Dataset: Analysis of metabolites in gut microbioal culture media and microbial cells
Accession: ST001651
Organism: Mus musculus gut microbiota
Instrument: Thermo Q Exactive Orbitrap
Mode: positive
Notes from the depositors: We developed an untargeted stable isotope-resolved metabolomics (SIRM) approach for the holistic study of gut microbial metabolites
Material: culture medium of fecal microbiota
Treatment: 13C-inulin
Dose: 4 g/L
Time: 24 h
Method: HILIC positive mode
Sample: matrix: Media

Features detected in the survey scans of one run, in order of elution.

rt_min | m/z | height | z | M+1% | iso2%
8.62 | 257.1129 | 1.4e6 | - | - | -
8.62 | 201.1054 | 1.3e6 | - | - | -
8.62 | 166.0674 | 1.2e6 | - | - | -
8.65 | 74.0971 | 8.2e6 | - | - | -
8.65 | 251.1500 | 7.2e6 | - | - | -
8.65 | 237.1198 | 7.0e6 | - | - | -
8.65 | 177.9990 | 6.9e6 | - | - | -
8.65 | 303.1843 | 6.7e6 | - | - | -
8.65 | 243.0458 | 6.4e6 | - | - | -
8.65 | 345.1950 | 5.7e6 | - | - | -
8.65 | 212.1029 | 4.6e6 | - | - | -
8.65 | 123.0554 | 4.5e6 | - | - | -
8.65 | 179.0476 | 4.3e6 | - | - | -
8.65 | 166.0861 | 3.8e6 | - | - | -
8.65 | 70.0660 | 2.9e6 | - | - | -
8.65 | 151.9834 | 2.6e6 | - | - | -
8.65 | 134.0271 | 2.3e6 | - | - | -
8.65 | 99.0445 | 2.2e6 | - | - | -
8.65 | 186.1067 | 2.1e6 | - | - | -
8.65 | 74.0793 | 2.1e6 | - | - | -
8.65 | 218.0479 | 1.5e6 | - | - | -
8.65 | 112.0872 | 1.4e6 | - | - | -
8.65 | 194.1028 | 1.3e6 | - | - | -
8.65 | 253.0133 | 1.3e6 | - | - | -
8.65 | 122.0998 | 1.3e6 | - | - | -
8.65 | 137.0370 | 1.3e6 | - | - | -
8.67 | 224.0770 | 8.2e6 | - | - | -
8.67 | 228.0269 | 7.0e6 | - | - | -
8.67 | 117.0548 | 6.8e6 | - | - | -
8.67 | 170.0670 | 6.3e6 | - | - | -
8.67 | 250.0741 | 6.2e6 | - | - | -
8.67 | 275.0151 | 5.2e6 | - | - | -
8.67 | 234.0532 | 4.4e6 | - | - | -
8.67 | 223.0737 | 3.8e6 | - | - | -
8.67 | 277.0219 | 3.7e6 | - | - | -
8.67 | 229.0302 | 3.7e6 | - | - | -
8.67 | 117.1039 | 2.9e6 | - | - | -
8.67 | 235.0922 | 2.8e6 | - | - | -
8.67 | 177.0326 | 2.6e6 | - | - | -
8.67 | 119.0453 | 2.3e6 | - | - | -
8.67 | 358.1712 | 2.3e6 | - | - | -
8.67 | 193.1186 | 2.2e6 | - | - | -
8.67 | 207.1061 | 2.1e6 | - | - | -
8.67 | 151.0696 | 2.1e6 | - | - | -
8.67 | 142.0723 | 1.6e6 | - | - | -
8.67 | 236.1042 | 1.5e6 | - | - | -
8.67 | 255.0970 | 1.5e6 | - | - | -
8.67 | 208.0638 | 1.4e6 | - | - | -
8.67 | 243.0973 | 1.4e6 | - | - | -
8.67 | 268.0922 | 1.3e6 | - | - | -
8.67 | 300.1186 | 1.2e6 | - | - | -
8.67 | 418.1921 | 1.0e6 | - | - | -
8.67 | 344.1811 | 8.1e5 | - | - | -
8.70 | 200.0664 | 7.4e6 | - | - | -
8.70 | 228.0158 | 6.4e6 | - | - | -
8.70 | 318.1291 | 4.7e6 | - | - | -
8.70 | 223.1293 | 3.7e6 | - | - | -
8.70 | 156.0477 | 3.3e6 | - | - | -
8.70 | 273.1077 | 2.4e6 | - | - | -
8.70 | 317.0795 | 2.3e6 | - | - | -
8.70 | 261.1079 | 2.2e6 | - | - | -
8.70 | 212.0774 | 2.0e6 | - | - | -
8.70 | 271.1049 | 1.9e6 | - | - | -
8.70 | 208.0095 | 1.7e6 | - | - | -
8.70 | 257.1241 | 1.7e6 | - | - | -
8.70 | 173.0557 | 1.7e6 | - | - | -
8.70 | 319.0953 | 1.6e6 | - | - | -
8.70 | 213.0691 | 1.5e6 | - | - | -
8.70 | 202.0531 | 1.5e6 | - | - | -
8.70 | 429.1971 | 1.4e6 | - | - | -
8.70 | 208.9935 | 1.4e6 | - | - | -
8.70 | 286.0407 | 1.4e6 | - | - | -
8.70 | 210.0704 | 1.4e6 | - | - | -
8.70 | 120.0114 | 1.4e6 | - | - | -
8.70 | 288.0474 | 1.4e6 | - | - | -
8.70 | 154.0966 | 1.3e6 | - | - | -
8.70 | 218.1022 | 1.2e6 | - | - | -
8.70 | 113.1076 | 9.2e5 | - | - | -
8.72 | 120.9778 | 7.9e6 | - | - | -
8.72 | 306.1668 | 6.2e6 | - | - | -
8.72 | 298.1796 | 6.0e6 | - | - | -
8.72 | 130.0499 | 5.8e6 | - | - | -
8.72 | 289.1598 | 4.3e6 | - | - | -
8.72 | 227.0660 | 3.7e6 | - | - | -
8.72 | 203.0661 | 3.2e6 | - | - | -
8.72 | 276.0645 | 2.4e6 | - | - | -
8.72 | 211.0091 | 2.3e6 | - | - | -
8.72 | 84.0450 | 2.1e6 | - | - | -
8.72 | 297.1762 | 2.0e6 | - | - | -
8.72 | 257.0587 | 1.5e6 | - | - | -
8.72 | 291.1180 | 1.5e6 | - | - | -
8.72 | 185.0556 | 1.4e6 | - | - | -
8.72 | 300.0669 | 1.3e6 | - | - | -
8.72 | 88.0762 | 1.2e6 | - | - | -
8.74 | 361.1710 | 5.2e6 | - | - | -
8.74 | 204.0866 | 5.0e6 | - | - | -
8.74 | 267.1100 | 4.9e6 | - | - | -
8.74 | 266.1068 | 4.8e6 | - | - | -
8.74 | 207.0966 | 4.5e6 | - | - | -
8.74 | 265.1028 | 4.4e6 | - | - | -
8.74 | 206.0933 | 4.3e6 | - | - | -
8.74 | 318.2172 | 3.7e6 | 1 | 23 | -
8.74 | 342.1652 | 3.7e6 | - | - | -
8.74 | 358.1350 | 3.7e6 | - | - | -
8.74 | 244.0819 | 3.4e6 | - | - | -
8.74 | 137.0912 | 3.2e6 | - | - | -
8.74 | 389.2385 | 3.2e6 | - | - | -
8.74 | 274.1329 | 3.1e6 | - | - | -
8.74 | 229.0817 | 3.1e6 | - | - | -
8.74 | 209.1032 | 3.1e6 | - | - | -
8.74 | 208.0999 | 3.1e6 | - | - | -
8.74 | 221.1121 | 2.8e6 | - | - | -
8.74 | 346.1982 | 2.5e6 | - | - | -
8.74 | 99.0921 | 2.5e6 | - | - | -
8.74 | 297.1189 | 2.4e6 | - | - | -
8.74 | 362.1014 | 2.1e6 | - | - | -
8.74 | 239.1386 | 2.0e6 | - | - | -
8.74 | 265.0947 | 2.0e6 | - | - | -
8.74 | 210.1066 | 1.9e6 | - | - | -
8.74 | 183.1152 | 1.9e6 | - | - | -
8.74 | 264.1001 | 1.9e6 | - | - | -
8.74 | 321.1402 | 1.7e6 | - | - | -
8.74 | 327.1398 | 1.5e6 | - | - | -
8.74 | 282.0638 | 1.5e6 | - | - | -
8.74 | 231.0432 | 1.5e6 | - | - | -
8.74 | 153.0771 | 1.4e6 | - | - | -
8.74 | 115.0504 | 1.4e6 | - | - | -
8.74 | 138.0945 | 1.4e6 | - | - | -
8.74 | 139.0979 | 1.3e6 | - | - | -
8.74 | 269.9918 | 1.3e6 | - | - | -
8.74 | 160.0604 | 1.2e6 | - | - | -
8.74 | 287.0691 | 1.0e6 | - | - | -
8.74 | 497.0586 | 1.0e6 | - | - | -
8.74 | 300.1661 | 8.7e5 | - | - | -
8.77 | 329.1656 | 8.0e6 | - | - | -
8.77 | 213.0868 | 6.6e6 | - | - | -
8.77 | 213.1449 | 6.4e6 | - | - | -
8.77 | 132.0656 | 6.4e6 | - | - | -
8.77 | 132.0114 | 5.9e6 | - | - | -
8.77 | 227.1024 | 5.7e6 | 1 | 20 | -
8.77 | 476.2163 | 5.5e6 | 1 | 26 | -
8.77 | 184.0910 | 5.4e6 | - | - | -
8.77 | 258.1080 | 5.3e6 | - | - | -
8.77 | 152.1012 | 5.2e6 | - | - | -
8.77 | 143.0815 | 4.6e6 | - | - | -
8.77 | 88.0399 | 4.1e6 | - | - | -
8.77 | 216.0864 | 3.5e6 | - | - | -
8.77 | 336.0853 | 2.7e6 | - | - | -
8.77 | 195.1344 | 2.6e6 | - | - | -
8.77 | 247.0745 | 2.5e6 | - | - | -
8.77 | 471.2884 | 2.4e6 | - | - | -
8.77 | 155.0928 | 2.3e6 | - | - | -
8.77 | 256.1224 | 2.1e6 | - | - | -
8.77 | 271.0401 | 2.0e6 | - | - | -
8.77 | 256.0929 | 1.8e6 | - | - | -
8.77 | 270.0564 | 1.8e6 | - | - | -
8.77 | 264.0532 | 1.6e6 | - | - | -
8.77 | 241.1114 | 1.5e6 | - | - | -
8.77 | 314.1833 | 1.5e6 | - | - | -
8.77 | 312.1586 | 1.4e6 | - | - | -
8.77 | 414.0801 | 1.4e6 | - | - | -
8.77 | 272.0889 | 1.4e6 | - | - | -
8.77 | 247.0922 | 1.4e6 | - | - | -
8.77 | 276.1009 | 1.3e6 | - | - | -
8.77 | 137.0823 | 1.3e6 | - | - | -
8.77 | 200.0827 | 1.3e6 | - | - | -
8.77 | 214.0709 | 1.3e6 | - | - | -
8.77 | 196.0547 | 1.3e6 | - | - | -
8.77 | 258.1458 | 1.2e6 | - | - | -
8.77 | 191.0927 | 1.1e6 | - | - | -
8.77 | 273.2190 | 9.3e5 | - | - | -
8.79 | 227.1241 | 4.0e6 | - | - | -
8.79 | 472.2880 | 3.8e6 | - | - | -
8.79 | 174.0582 | 3.7e6 | - | - | -
8.79 | 214.1072 | 2.9e6 | - | - | -
8.79 | 270.1651 | 2.9e6 | - | - | -
8.79 | 264.0356 | 2.8e6 | - | - | -
8.79 | 189.0867 | 2.7e6 | - | - | -
8.79 | 268.0408 | 2.6e6 | - | - | -
8.79 | 198.0759 | 2.2e6 | - | - | -
8.79 | 291.0640 | 1.9e6 | - | - | -
8.79 | 191.1025 | 1.9e6 | - | - | -
8.79 | 177.0868 | 1.8e6 | - | - | -
8.79 | 241.0310 | 1.7e6 | - | - | -
8.79 | 197.0579 | 1.5e6 | - | - | -
8.79 | 145.0608 | 1.5e6 | - | - | -
8.79 | 120.0558 | 1.5e6 | - | - | -
8.79 | 158.1539 | 1.4e6 | - | - | -
8.79 | 261.0538 | 1.3e6 | - | - | -
8.79 | 327.0131 | 1.3e6 | - | - | -
8.79 | 220.0927 | 1.2e6 | - | - | -
8.79 | 135.1143 | 1.2e6 | - | - | -
8.79 | 241.0816 | 1.1e6 | - | - | -
8.81 | 223.0656 | 8.2e6 | - | - | -
8.81 | 224.0689 | 7.1e6 | - | - | -
8.81 | 148.0426 | 4.9e6 | - | - | -
8.81 | 124.0791 | 4.9e6 | - | - | -
8.81 | 225.0722 | 4.4e6 | - | - | -
8.81 | 175.1001 | 4.4e6 | - | - | -
8.81 | 225.0867 | 3.6e6 | - | - | -
8.81 | 149.0460 | 3.6e6 | - | - | -
8.81 | 154.0612 | 3.3e6 | - | - | -
8.81 | 372.1094 | 3.1e6 | - | - | -
8.81 | 310.0524 | 2.5e6 | - | - | -
8.81 | 290.0992 | 2.5e6 | - | - | -
8.81 | 246.1188 | 2.3e6 | - | - | -
8.81 | 265.0759 | 1.6e6 | - | - | -
8.81 | 314.1089 | 1.2e6 | - | - | -
8.81 | 269.0777 | 1.2e6 | - | - | -
8.81 | 260.1715 | 1.0e6 | - | - | -
8.81 | 277.1394 | 1.0e6 | - | - | -
8.84 | 106.0502 | 8.2e6 | - | - | -
8.84 | 232.0271 | 8.2e6 | - | - | -
8.84 | 208.0814 | 6.7e6 | - | - | -
8.84 | 338.1288 | 5.6e6 | - | - | -
8.84 | 135.0667 | 4.9e6 | - | - | -
8.84 | 253.0814 | 4.9e6 | - | - | -
8.84 | 249.1076 | 4.0e6 | - | - | -
8.84 | 74.0608 | 3.9e6 | - | - | -
8.84 | 215.1048 | 3.3e6 | - | - | -
8.84 | 152.0932 | 3.2e6 | - | - | -
8.84 | 258.1380 | 3.2e6 | - | - | -
8.84 | 228.0975 | 3.1e6 | - | - | -
8.84 | 275.1530 | 2.8e6 | - | - | -
8.84 | 244.1394 | 2.6e6 | - | - | -
8.84 | 175.0712 | 2.6e6 | - | - | -
8.84 | 133.0317 | 2.5e6 | - | - | -
8.84 | 271.1409 | 2.4e6 | - | - | -
8.84 | 238.2127 | 2.3e6 | - | - | -
8.84 | 299.0805 | 2.2e6 | - | - | -
8.84 | 186.0218 | 2.2e6 | - | - | -
8.84 | 124.0870 | 2.0e6 | - | - | -
8.84 | 375.2231 | 2.0e6 | - | - | -
8.84 | 236.0584 | 2.0e6 | - | - | -
8.84 | 198.1260 | 1.9e6 | - | - | -
8.84 | 217.0902 | 1.7e6 | - | - | -
8.84 | 144.0654 | 1.7e6 | - | - | -
8.84 | 248.2149 | 1.6e6 | - | - | -
8.84 | 246.2083 | 1.5e6 | - | - | -
8.84 | 173.0378 | 1.4e6 | - | - | -
8.84 | 215.0931 | 1.3e6 | - | - | -
8.84 | 171.1490 | 1.3e6 | - | - | -
8.84 | 186.0760 | 1.2e6 | - | - | -
8.84 | 288.1183 | 1.2e6 | - | - | -
8.86 | 252.1075 | 7.7e6 | - | - | -
8.86 | 240.0976 | 7.6e6 | - | - | -
8.86 | 234.0970 | 7.5e6 | - | - | -
8.86 | 235.1203 | 6.6e6 | - | - | -
8.86 | 204.0323 | 5.8e6 | - | - | -
8.86 | 380.0938 | 4.6e6 | - | - | -
8.86 | 102.0553 | 4.4e6 | - | - | -
8.86 | 317.1467 | 4.1e6 | - | - | -
8.86 | 226.0817 | 4.1e6 | - | - | -
8.86 | 273.1570 | 4.0e6 | - | - | -
8.86 | 256.0305 | 4.0e6 | - | - | -
8.86 | 80.0407 | 3.8e6 | - | - | -
8.86 | 300.1480 | 3.7e6 | - | - | -
8.86 | 372.2070 | 3.6e6 | - | - | -
8.86 | 255.1457 | 3.6e6 | - | - | -
8.86 | 282.1177 | 3.4e6 | - | - | -
8.86 | 119.0719 | 3.3e6 | - | - | -
8.86 | 236.1246 | 3.3e6 | - | - | -
8.86 | 259.0408 | 3.1e6 | - | - | -
8.86 | 257.1880 | 3.1e6 | - | - | -
8.86 | 225.1167 | 3.0e6 | - | - | -
8.86 | 89.1079 | 3.0e6 | - | - | -
8.86 | 258.0369 | 2.7e6 | - | - | -
8.86 | 285.1289 | 2.6e6 | - | - | -
8.86 | 150.0857 | 2.6e6 | - | - | -
8.86 | 199.0712 | 2.5e6 | - | - | -
8.86 | 142.0866 | 2.5e6 | - | - | -
8.86 | 237.2095 | 2.5e6 | - | - | -
8.86 | 267.1182 | 2.4e6 | - | - | -
8.86 | 354.1788 | 2.2e6 | - | - | -
8.86 | 236.1042 | 2.1e6 | - | - | -
8.86 | 215.0848 | 2.1e6 | - | - | -
8.86 | 327.1291 | 2.1e6 | - | - | -
8.86 | 227.1324 | 2.0e6 | - | - | -
8.86 | 546.1533 | 2.0e6 | - | - | -
8.86 | 338.0494 | 2.0e6 | - | - | -
8.86 | 239.2161 | 1.8e6 | - | - | -
8.86 | 60.0565 | 1.7e6 | - | - | -
8.86 | 306.0832 | 1.7e6 | - | - | -
8.86 | 255.0972 | 1.7e6 | - | - | -
8.86 | 399.1980 | 1.6e6 | - | - | -
8.86 | 255.1813 | 1.5e6 | - | - | -
8.86 | 122.0998 | 1.5e6 | - | - | -
8.86 | 361.2074 | 1.5e6 | - | - | -
8.86 | 548.1596 | 1.3e6 | - | - | -
8.86 | 250.1386 | 1.2e6 | - | - | -
8.89 | 118.9621 | 7.6e6 | - | - | -
8.89 | 132.0768 | 5.2e6 | - | - | -
8.89 | 248.1601 | 5.1e6 | - | - | -
8.89 | 548.2373 | 4.9e6 | 1 | 24 | -
8.89 | 177.1781 | 3.7e6 | - | - | -
8.89 | 144.0388 | 3.5e6 | - | - | -
8.89 | 262.1217 | 3.5e6 | - | - | -
8.89 | 146.1651 | 3.4e6 | - | - | -
8.89 | 175.1714 | 3.2e6 | - | - | -
8.89 | 224.1128 | 3.0e6 | - | - | -
8.89 | 217.0817 | 2.8e6 | - | - | -
8.89 | 245.1127 | 2.7e6 | - | - | -
8.89 | 212.1180 | 2.7e6 | - | - | -
8.89 | 146.0453 | 2.6e6 | - | - | -
8.89 | 178.1815 | 2.5e6 | - | - | -
8.89 | 142.0320 | 2.3e6 | - | - | -
8.89 | 293.1265 | 2.2e6 | - | - | -
8.89 | 190.0441 | 2.1e6 | - | - | -
8.89 | 177.0689 | 2.1e6 | - | - | -
8.89 | 191.0474 | 2.0e6 | - | - | -
8.89 | 493.1951 | 2.0e6 | - | - | -
8.89 | 192.0506 | 2.0e6 | - | - | -
8.89 | 145.0421 | 1.9e6 | - | - | -
8.89 | 188.0373 | 1.6e6 | - | - | -
8.89 | 347.1551 | 1.5e6 | - | - | -
8.89 | 306.0749 | 1.2e6 | - | - | -
8.89 | 193.1333 | 9.3e5 | - | - | -
8.89 | 194.1650 | 9.1e5 | - | - | -
8.91 | 227.0190 | 5.8e6 | - | - | -
8.91 | 90.9676 | 4.3e6 | - | - | -
8.91 | 120.0115 | 4.3e6 | - | - | -
8.91 | 102.9852 | 2.4e6 | - | - | -
8.91 | 229.0303 | 1.8e6 | - | - | -
8.91 | 74.0066 | 1.8e6 | - | - | -
8.91 | 283.0765 | 1.7e6 | - | - | -
8.91 | 162.0041 | 1.3e6 | - | - | -
8.91 | 368.0935 | 1.3e6 | - | - | -
8.93 | 105.0702 | 8.0e6 | 1 | 10 | -
8.93 | 131.0452 | 3.9e6 | - | - | -
8.93 | 111.0555 | 3.6e6 | - | - | -
8.93 | 191.0772 | 2.0e6 | - | - | -
8.93 | 174.0508 | 1.9e6 | - | - | -
8.93 | 248.0020 | 1.7e6 | - | - | -
8.93 | 230.0111 | 1.6e6 | - | - | -
8.93 | 255.1700 | 1.5e6 | - | - | -
8.93 | 202.0708 | 1.3e6 | - | - | -
8.93 | 152.9900 | 1.3e6 | - | - | -
8.93 | 521.1903 | 1.1e6 | - | - | -
8.93 | 120.9580 | 1.0e6 | - | - | -
8.93 | 115.0883 | 9.9e5 | - | - | -
8.93 | 230.0477 | 9.3e5 | - | - | -
8.93 | 304.9747 | 9.0e5 | - | - | -
8.93 | 158.1650 | 8.0e5 | - | - | -
8.93 | 332.1444 | 7.9e5 | - | - | -
8.96 | 157.0738 | 5.0e6 | - | - | -
8.96 | 108.0559 | 2.3e6 | - | - | -
8.96 | 160.0900 | 1.1e6 | - | - | -
8.98 | 269.1256 | 7.8e6 | - | - | -
8.98 | 161.0934 | 4.9e6 | - | - | -
8.98 | 114.0552 | 2.5e6 | - | - | -
8.98 | 117.0652 | 2.1e6 | - | - | -
8.98 | 268.1221 | 2.0e6 | - | - | -
8.98 | 252.0354 | 1.8e6 | - | - | -
8.98 | 373.1821 | 1.8e6 | - | - | -
8.98 | 116.0619 | 1.6e6 | - | - | -
8.98 | 367.0649 | 1.4e6 | - | - | -
8.98 | 307.1505 | 9.8e5 | - | - | -
8.98 | 303.1396 | 9.6e5 | - | - | -
9.00 | 277.1324 | 6.7e6 | - | - | -
9.00 | 145.0971 | 6.0e6 | - | - | -
9.00 | 100.0761 | 5.4e6 | - | - | -
9.00 | 286.1328 | 2.6e6 | - | - | -
9.00 | 90.0525 | 2.4e6 | - | - | -
9.00 | 166.0532 | 1.9e6 | - | - | -
9.00 | 350.1952 | 1.6e6 | - | - | -
9.00 | 276.1291 | 1.5e6 | - | - | -
9.00 | 182.0922 | 1.1e6 | - | - | -
9.00 | 90.0512 | 9.2e5 | - | - | -
9.00 | 258.1186 | 7.8e5 | - | - | -
9.03 | 259.1220 | 4.0e6 | - | - | -
9.03 | 149.0266 | 1.4e6 | - | - | -
9.03 | 516.2290 | 8.8e5 | - | - | -
9.03 | 303.1307 | 8.2e5 | - | - | -
9.05 | 72.0815 | 8.0e6 | - | - | -
9.05 | 101.0601 | 6.0e6 | - | - | -
9.05 | 91.0525 | 1.6e6 | - | - | -
9.05 | 228.0799 | 1.4e6 | - | - | -
9.05 | 193.0809 | 1.3e6 | - | - | -
9.05 | 203.1389 | 9.9e5 | - | - | -
9.05 | 195.0877 | 9.1e5 | - | - | -
9.08 | 148.0967 | 8.2e6 | - | - | -
9.08 | 145.0971 | 7.8e6 | 1 | 16 | -
9.08 | 246.1809 | 4.5e6 | 1 | 14 | -
9.08 | 121.0875 | 4.0e6 | - | - | -
9.08 | 192.0775 | 1.6e6 | - | - | -
9.08 | 353.0828 | 1.3e6 | - | - | -
9.08 | 208.0634 | 9.4e5 | - | - | -
9.08 | 485.2430 | 8.9e5 | - | - | -
9.10 | 138.0945 | 5.7e6 | - | - | -
9.10 | 137.0912 | 4.2e6 | - | - | -
9.10 | 60.9108 | 1.0e6 | - | - | -
9.10 | 130.0630 | 1.0e6 | - | - | -
9.10 | 120.0842 | 8.2e5 | - | - | -
9.10 | 639.2551 | 8.0e5 | 1 | 55 | -
9.12 | 133.0793 | 3.8e6 | - | - | -
9.12 | 83.0610 | 2.2e6 | - | - | -
9.12 | 218.1497 | 1.6e6 | - | - | -
9.12 | 637.2484 | 1.4e6 | 1 | 43 | -
9.12 | 182.0391 | 1.3e6 | - | - | -
9.12 | 200.1028 | 1.1e6 | - | - | -
